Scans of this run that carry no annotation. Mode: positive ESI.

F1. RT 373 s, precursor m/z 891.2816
- > 50 %: 891.278
- ≤ 15 %: 59.062; 311.973; 451.221; 717.583; 739.585; 808.202; 814.526; 829.571; 831.491; 882.610

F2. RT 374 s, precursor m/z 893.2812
- > 50 %: 893.277
- 15–50 %: 830.495
- ≤ 15 %: 59.063; 314.946; 356.072; 680.487; 739.565; 740.572; 795.512; 862.956; 875.449; 875.562

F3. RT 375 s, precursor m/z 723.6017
- > 50 %: 723.599
- 15–50 %: 664.526
- ≤ 15 %: 124.999; 184.072; 510.518; 516.510; 534.525; 540.531; 721.266

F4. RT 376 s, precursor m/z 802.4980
- > 50 %: 802.497
- 15–50 %: 532.234; 715.459
- ≤ 15 %: 223.971; 445.201; 463.212; 474.249; 550.249; 579.531; 717.580; 742.581; 772.512; 773.018

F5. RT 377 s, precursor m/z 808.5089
- > 50 %: 808.507
- 15–50 %: 721.474
- ≤ 15 %: 184.072; 451.216

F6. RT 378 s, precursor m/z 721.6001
- > 50 %: 721.606
- 15–50 %: 184.073; 186.077
- ≤ 15 %: 124.999; 185.076; 187.081; 188.081; 644.517; 703.610

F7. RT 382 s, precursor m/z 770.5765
- > 50 %: 581.542
- 15–50 %: 579.535; 580.538; 770.578
- ≤ 15 %: 753.555

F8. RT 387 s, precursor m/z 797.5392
- > 50 %: 739.574; 797.533
- 15–50 %: 680.500
- ≤ 15 %: 556.508; 579.537; 580.539; 581.541; 780.567

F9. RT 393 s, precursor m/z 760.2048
- > 50 %: 760.208
- 15–50 %: 184.073; 355.070; 371.102; 445.120; 579.535; 580.540; 700.481
- ≤ 15 %: 185.077; 297.081; 341.020; 429.088; 739.567; 740.575

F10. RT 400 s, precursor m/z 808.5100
- > 50 %: 808.511
- 15–50 %: 721.480
- ≤ 15 %: 184.073; 451.223; 538.238; 538.254; 749.507

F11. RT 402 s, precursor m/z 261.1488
- > 50 %: 98.975
- 15–50 %: 99.979; 140.001; 141.003; 158.999; 159.032; 160.039; 201.062
- ≤ 15 %: 71.950; 86.060; 116.984; 131.085; 177.043; 201.016

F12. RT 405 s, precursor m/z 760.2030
- > 50 %: 355.069; 371.101; 760.202
- 15–50 %: 429.089; 445.120
- ≤ 15 %: 223.062; 266.998; 281.050; 285.009; 297.083; 299.062; 341.018; 373.080; 447.100

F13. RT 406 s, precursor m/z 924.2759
- > 50 %: 924.274
- 15–50 %: 355.070; 371.102; 429.089; 445.121
- ≤ 15 %: 223.063; 266.999; 281.051; 297.082; 341.018; 359.029; 503.109; 519.139; 889.237

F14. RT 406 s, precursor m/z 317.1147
- > 50 %: 256.964; 317.113
- 15–50 %: 274.975
- ≤ 15 %: 98.973; 196.914; 274.960; 300.156

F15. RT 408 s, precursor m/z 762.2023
- > 50 %: 762.201
- 15–50 %: 355.070; 357.068; 371.101; 373.099
- ≤ 15 %: 223.063; 266.998; 281.051; 356.071; 372.102; 429.090; 430.091; 431.087; 447.118

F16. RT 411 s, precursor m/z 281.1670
- > 50 %: 149.022; 150.026; 151.027
- ≤ 15 %: 57.071; 100.977; 121.027; 122.031; 123.033; 205.084; 206.087; 207.090; 281.165

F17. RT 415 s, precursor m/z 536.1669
- > 50 %: 281.051; 536.165
- 15–50 %: 299.062; 326.966; 415.038; 503.108; 519.139
- ≤ 15 %: 147.064; 149.043; 221.083; 223.062; 265.020; 341.017; 344.976

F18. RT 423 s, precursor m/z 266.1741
- > 50 %: 149.022; 150.026; 266.172
- ≤ 15 %: 121.027; 122.030; 164.953; 182.962; 192.960; 205.084; 206.089; 223.977; 224.132

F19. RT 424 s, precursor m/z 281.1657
- > 50 %: 149.023; 150.025; 151.028
- 15–50 %: 281.165
- ≤ 15 %: 57.073; 98.974; 121.029; 122.032; 180.977; 206.095; 207.092

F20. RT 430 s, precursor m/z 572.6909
- > 50 %: 559.549
- 15–50 %: 411.346
- ≤ 15 %: 215.126; 270.281; 355.283; 383.327; 511.535; 511.551; 541.528; 541.542; 559.523; 563.497

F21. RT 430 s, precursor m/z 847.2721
- > 50 %: 847.275
- 15–50 %: 571.510
- ≤ 15 %: 264.271; 334.241; 352.255; 542.458; 547.502; 553.502; 562.504; 563.006; 572.010; 572.485; 844.551; 845.034

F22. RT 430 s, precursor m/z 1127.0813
- > 50 %: 574.518; 575.522

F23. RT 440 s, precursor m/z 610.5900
- > 50 %: 610.586
- 15–50 %: 59.062; 283.264

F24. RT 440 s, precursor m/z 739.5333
- > 50 %: 739.526
- 15–50 %: 579.533
- ≤ 15 %: 445.194; 543.179; 556.505; 568.214; 580.538; 586.217; 599.203; 604.237; 629.260; 680.501; 715.459; 718.005

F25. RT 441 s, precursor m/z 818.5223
- > 50 %: 758.500
- 15–50 %: 715.459; 818.521
- ≤ 15 %: 445.203; 463.212; 488.246; 506.256; 579.535; 601.516; 725.512; 776.511; 784.582

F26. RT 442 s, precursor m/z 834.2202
- > 50 %: 834.221
- 15–50 %: 355.070; 371.101
- ≤ 15 %: 223.062; 266.998; 281.050; 297.082; 299.061; 341.017; 359.030; 429.089; 445.120; 447.099; 503.109

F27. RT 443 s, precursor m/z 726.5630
- > 50 %: 726.562
- 15–50 %: 579.534
- ≤ 15 %: 148.034; 413.265; 456.307; 580.537; 585.542; 602.519; 603.564; 683.521

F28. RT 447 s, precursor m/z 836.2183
- > 50 %: 836.221
- ≤ 15 %: 355.070; 356.070; 357.068; 371.100; 372.102; 373.101; 429.087; 445.119; 446.121; 447.117; 492.344; 566.269; 800.555

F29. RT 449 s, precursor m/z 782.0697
- > 50 %: 782.078
- 15–50 %: 492.345
- ≤ 15 %: 433.270; 492.274; 493.349; 579.535; 580.537; 646.447; 646.950; 647.451; 654.286; 741.476; 742.478; 779.564

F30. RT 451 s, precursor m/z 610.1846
- > 50 %: 355.070; 610.186
- ≤ 15 %: 147.065; 221.084; 266.999; 281.051; 285.009; 299.061; 326.967; 371.102; 400.986; 415.037; 489.056; 577.124

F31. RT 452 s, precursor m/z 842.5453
- > 50 %: 784.584; 842.544
- ≤ 15 %: 146.981; 579.535; 601.518; 725.510

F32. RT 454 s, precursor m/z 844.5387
- > 50 %: 844.543
- 15–50 %: 784.584
- ≤ 15 %: 146.981; 579.535; 601.518; 603.526; 725.509; 727.517; 786.591

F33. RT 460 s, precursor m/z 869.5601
- > 50 %: 784.585; 869.563
- ≤ 15 %: 579.534; 601.518; 725.512

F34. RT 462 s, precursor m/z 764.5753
- > 50 %: 184.072; 579.534
- 15–50 %: 102.127; 185.075
- ≤ 15 %: 186.077; 607.396; 663.455

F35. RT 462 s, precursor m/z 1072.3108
- > 50 %: 1072.310
- 15–50 %: 355.070; 371.100
- ≤ 15 %: 221.086; 281.050; 297.081; 341.018; 429.089; 445.120; 503.107; 519.135; 577.131; 741.192; 1037.273

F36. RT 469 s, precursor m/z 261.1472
- > 50 %: 98.975
- 15–50 %: 99.979; 140.001; 141.005; 159.033
- ≤ 15 %: 116.986; 140.953; 141.038; 158.997; 159.068; 159.999; 160.036; 178.012; 178.048

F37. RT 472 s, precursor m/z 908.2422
- > 50 %: 908.240
- 15–50 %: 355.070; 371.101
- ≤ 15 %: 223.061; 266.998; 281.051; 297.081; 299.061; 341.017; 359.028; 429.088; 445.119; 503.110; 519.139

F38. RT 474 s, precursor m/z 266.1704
- > 50 %: 149.023; 150.026; 266.172
- ≤ 15 %: 121.028; 122.031; 164.954; 165.004; 192.070; 192.960; 205.088; 206.089; 223.979; 224.104; 224.140

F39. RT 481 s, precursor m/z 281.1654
- > 50 %: 149.022; 150.026; 151.027
- 15–50 %: 281.167
- ≤ 15 %: 57.072; 94.037; 98.975; 121.028; 122.030; 123.033; 205.085; 206.089; 207.091; 221.085

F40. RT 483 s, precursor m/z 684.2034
- > 50 %: 684.206
- 15–50 %: 341.018; 355.070; 429.090
- ≤ 15 %: 147.064; 207.032; 221.084; 225.042; 266.999; 281.051; 295.103; 359.029; 400.985; 489.056

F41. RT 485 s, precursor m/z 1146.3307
- > 50 %: 1146.330
- 15–50 %: 355.070
- ≤ 15 %: 223.058; 281.050; 297.083; 299.064; 341.018; 371.102; 429.090; 445.121; 503.108; 519.140; 889.226; 1111.293

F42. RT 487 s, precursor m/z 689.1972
- > 50 %: 689.201
- ≤ 15 %: 282.051; 343.021; 344.019; 345.016; 346.009; 356.074; 358.069; 359.062; 431.091; 432.087; 433.085; 434.086; 647.551

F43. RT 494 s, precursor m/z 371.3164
- > 50 %: 266.998; 355.069
- 15–50 %: 73.047; 129.054; 281.052; 285.009; 371.315
- ≤ 15 %: 111.044; 147.064; 250.967; 259.190; 265.017; 268.977; 356.074

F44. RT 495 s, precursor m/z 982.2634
- > 50 %: 982.259
- 15–50 %: 355.069; 371.101
- ≤ 15 %: 223.062; 266.998; 281.050; 297.081; 299.061; 341.017; 359.028; 429.088; 445.120; 503.107; 519.139

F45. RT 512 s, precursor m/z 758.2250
- > 50 %: 758.225
- 15–50 %: 281.051; 503.109
- ≤ 15 %: 147.065; 207.031; 221.083; 295.103; 299.062; 326.966; 341.018; 355.070; 359.029; 415.037; 429.089

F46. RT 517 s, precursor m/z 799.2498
- > 50 %: 799.251
- ≤ 15 %: 59.062; 737.442; 739.447; 739.690

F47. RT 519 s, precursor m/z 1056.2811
- > 50 %: 1056.280
- 15–50 %: 371.102
- ≤ 15 %: 223.063; 266.999; 281.051; 297.082; 299.061; 341.018; 355.070; 415.036; 429.089; 445.121; 503.108; 519.139

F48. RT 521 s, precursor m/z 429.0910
- > 50 %: 341.017; 429.086
- 15–50 %: 147.064; 149.045; 308.825; 368.895
- ≤ 15 %: 73.047; 88.112; 332.890; 359.028; 368.851; 371.160; 387.330; 410.916

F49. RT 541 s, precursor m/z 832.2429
- > 50 %: 832.244
- 15–50 %: 355.071
- ≤ 15 %: 221.084; 266.999; 281.051; 295.103; 299.062; 341.018; 400.985; 415.037; 429.089; 503.108; 577.128; 815.216

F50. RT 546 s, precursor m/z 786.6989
- > 50 %: 786.699
- 15–50 %: 88.112; 207.997; 579.535; 744.622
- ≤ 15 %: 474.327; 581.538; 601.524; 603.528; 699.492; 726.640; 726.948; 727.512; 784.072

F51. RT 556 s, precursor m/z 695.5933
- > 50 %: 580.537; 695.588
- ≤ 15 %: 579.530

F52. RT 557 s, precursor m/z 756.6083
- > 50 %: 756.609
- 15–50 %: 337.241; 696.587
- ≤ 15 %: 355.252; 397.293; 416.309; 636.537; 714.601

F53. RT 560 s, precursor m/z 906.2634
- > 50 %: 906.264
- 15–50 %: 355.071; 429.090
- ≤ 15 %: 207.032; 221.084; 266.999; 281.052; 295.104; 299.062; 341.019; 359.029; 415.038; 503.109; 889.237

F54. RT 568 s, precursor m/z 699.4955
- > 50 %: 699.496
- 15–50 %: 579.537; 601.519
- ≤ 15 %: 120.967; 253.252; 429.238; 429.304; 447.248

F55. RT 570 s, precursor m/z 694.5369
- > 50 %: 579.536
- 15–50 %: 694.541
- ≤ 15 %: 407.256

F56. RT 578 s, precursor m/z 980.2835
- > 50 %: 980.281
- 15–50 %: 429.090
- ≤ 15 %: 207.032; 221.084; 281.051; 295.103; 299.061; 341.018; 355.070; 359.028; 369.122; 415.037; 503.109; 963.253

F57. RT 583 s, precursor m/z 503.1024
- > 50 %: 503.107
- 15–50 %: 281.051; 338.969; 420.968; 442.949
- ≤ 15 %: 221.084; 299.061; 323.226; 326.969; 341.017; 382.914; 406.941; 442.837; 486.350

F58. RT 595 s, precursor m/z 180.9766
- > 50 %: 98.975
- 15–50 %: 61.066; 121.122; 140.001; 180.978
- ≤ 15 %: 54.986; 56.965; 71.953; 105.032; 121.028; 123.081; 139.926; 152.060; 163.034

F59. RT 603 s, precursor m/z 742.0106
- > 50 %: 742.010
- 15–50 %: 577.853
- ≤ 15 %: 576.845; 659.932

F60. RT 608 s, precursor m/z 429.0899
- > 50 %: 341.019; 429.088
- 15–50 %: 359.027; 369.123
- ≤ 15 %: 147.065; 207.031; 299.068; 309.166; 324.986; 339.852; 368.939; 368.979; 369.199; 371.159

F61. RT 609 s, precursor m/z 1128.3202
- > 50 %: 1128.320
- ≤ 15 %: 221.083; 281.050; 295.103; 299.061; 341.018; 355.070; 369.121; 415.035; 429.089; 503.107; 577.129; 651.146; 1111.292

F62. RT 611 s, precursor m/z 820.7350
- > 50 %: 549.489; 820.742
- 15–50 %: 547.473
- ≤ 15 %: 311.259; 313.274; 521.456; 523.474; 535.473; 561.491; 563.504; 575.504; 577.520; 743.625; 803.688

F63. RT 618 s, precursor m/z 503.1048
- > 50 %: 281.051; 503.108
- 15–50 %: 147.065; 299.063; 415.037
- ≤ 15 %: 149.044; 221.084; 265.019; 326.967; 341.018; 399.004; 420.971; 443.142; 486.348

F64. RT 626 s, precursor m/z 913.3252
- > 50 %: 913.322
- 15–50 %: 608.861; 609.867; 610.873; 611.879
- ≤ 15 %: 607.853; 612.886; 613.892

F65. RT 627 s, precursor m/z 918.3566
- > 50 %: 613.891; 918.351
- 15–50 %: 612.886; 614.345; 614.897
- ≤ 15 %: 611.890; 615.895; 915.391

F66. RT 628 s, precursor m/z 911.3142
- > 50 %: 911.312
- 15–50 %: 606.850; 607.857; 608.863; 609.869
- ≤ 15 %: 605.843; 608.812; 610.871; 611.881; 612.888; 613.890

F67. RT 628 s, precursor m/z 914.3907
- > 50 %: 609.869; 610.876; 611.882
- 15–50 %: 612.888; 613.894
- ≤ 15 %: 608.863; 614.897

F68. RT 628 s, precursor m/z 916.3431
- > 50 %: 611.881; 612.888; 916.342
- 15–50 %: 613.893
- ≤ 15 %: 610.875; 614.897; 913.392

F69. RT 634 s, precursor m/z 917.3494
- > 50 %: 612.887; 917.349
- 15–50 %: 613.892
- ≤ 15 %: 611.880; 614.897

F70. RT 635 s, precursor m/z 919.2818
- > 50 %: 614.896; 919.287
- 15–50 %: 613.893
- ≤ 15 %: 612.887; 615.901

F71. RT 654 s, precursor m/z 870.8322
- > 50 %: 582.544; 870.832
- 15–50 %: 581.541; 583.547
- ≤ 15 %: 579.533; 580.538; 601.518

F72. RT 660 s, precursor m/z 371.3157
- > 50 %: 266.999; 355.071
- 15–50 %: 73.048; 285.010
- ≤ 15 %: 129.054; 248.989; 250.968; 265.021; 268.000; 268.977; 281.051; 299.061; 356.072; 371.318

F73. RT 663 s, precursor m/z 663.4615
- > 50 %: 663.456
- 15–50 %: 495.269; 551.331; 607.393
- ≤ 15 %: 327.079; 383.145; 439.205; 525.902; 526.901; 543.923; 561.934; 603.770; 646.294; 661.320

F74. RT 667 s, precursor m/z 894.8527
- > 50 %: 607.567; 894.852
- 15–50 %: 579.536

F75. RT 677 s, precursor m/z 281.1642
- > 50 %: 149.023; 150.026; 151.028
- ≤ 15 %: 121.027; 122.032; 123.033; 205.084; 206.089; 207.091; 221.083; 281.165

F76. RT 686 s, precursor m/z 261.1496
- > 50 %: 98.975
- 15–50 %: 99.978; 140.000; 141.005; 159.032; 160.034; 201.061; 242.973
- ≤ 15 %: 140.960; 158.994; 159.908; 200.059; 201.000; 201.101

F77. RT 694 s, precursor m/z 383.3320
- > 50 %: 301.141; 383.331
- ≤ 15 %: 301.214; 302.147; 323.227; 365.318

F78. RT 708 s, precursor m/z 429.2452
- > 50 %: 429.241
- ≤ 15 %: 88.113; 147.064; 165.092; 207.031; 281.049; 310.280; 327.991; 341.019; 359.027; 368.986; 369.121; 371.162

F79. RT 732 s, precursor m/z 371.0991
- > 50 %: 266.999; 355.070
- 15–50 %: 73.048; 129.054; 285.009; 371.101
- ≤ 15 %: 111.043; 147.064; 241.177; 248.986; 250.967; 259.189; 268.978; 281.051

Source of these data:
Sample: run type: standard; material: lipid standards
Title: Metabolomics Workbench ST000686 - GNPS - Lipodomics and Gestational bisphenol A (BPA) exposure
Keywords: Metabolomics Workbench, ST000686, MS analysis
